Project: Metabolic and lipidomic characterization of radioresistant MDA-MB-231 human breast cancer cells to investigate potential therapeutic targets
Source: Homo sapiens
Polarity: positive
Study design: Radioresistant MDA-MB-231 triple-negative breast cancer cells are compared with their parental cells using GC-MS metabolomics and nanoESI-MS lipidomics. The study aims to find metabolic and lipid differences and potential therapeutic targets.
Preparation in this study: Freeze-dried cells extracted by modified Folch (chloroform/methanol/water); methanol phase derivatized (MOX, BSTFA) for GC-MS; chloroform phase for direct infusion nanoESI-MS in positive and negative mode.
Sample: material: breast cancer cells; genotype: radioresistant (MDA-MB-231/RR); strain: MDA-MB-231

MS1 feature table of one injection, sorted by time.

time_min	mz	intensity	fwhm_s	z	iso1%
0.28	624.9	2.4e4	8	-	-
0.28	718.4	2.0e4	12	-	-
0.28	826.6	1.8e4	4	-	-
0.28	706.6	1.8e4	5	-	-
0.28	746.0	1.7e4	1	-	-
0.28	821.5	1.6e4	3	-	-
0.28	1013.9	3.4e4	2	-	-
0.28	607.2	2.7e4	11	-	-
0.28	579.4	2.4e4	2	-	-
0.28	1036.4	2.3e4	6	1	76
0.28	685.8	2.3e4	2	-	-
0.28	813.4	2.2e4	8	-	-
0.28	704.9	2.1e4	4	-	-
0.28	841.0	1.6e4	4	-	-
0.28	720.3	3.4e4	4	-	-
0.28	734.5	2.8e4	6	-	-
0.28	1037.0	2.0e4	8	-	-
0.28	807.7	1.8e4	4	-	-
0.28	1116.5	1.7e4	1	-	-
0.28	772.5	1.7e4	9	-	-
0.28	504.6	1.7e4	3	-	-
0.28	626.5	2.4e4	10	1	57
0.28	1028.1	2.1e4	1	-	-
0.28	1033.9	1.7e4	6	-	-
0.28	640.3	1.7e4	6	-	-
0.28	794.6	1.6e4	3	-	-
0.28	894.8	1.6e4	2	-	-
0.29	563.1	2.3e4	5	-	-
0.29	508.6	2.0e4	6	-	-
0.29	484.8	1.8e4	3	-	-
0.29	522.5	1.6e4	10	-	-
0.29	984.9	1.6e4	5	-	-
0.29	805.0	3.1e4	3	-	-
0.29	626.9	2.6e4	10	1	53
0.29	784.5	2.6e4	6	-	-
0.29	591.0	2.3e4	7	-	-
0.29	641.0	1.8e4	1	-	-
0.29	563.1	2.5e4	8	-	-
0.29	626.1	2.1e4	8	-	-
0.29	812.7	1.9e4	6	-	-
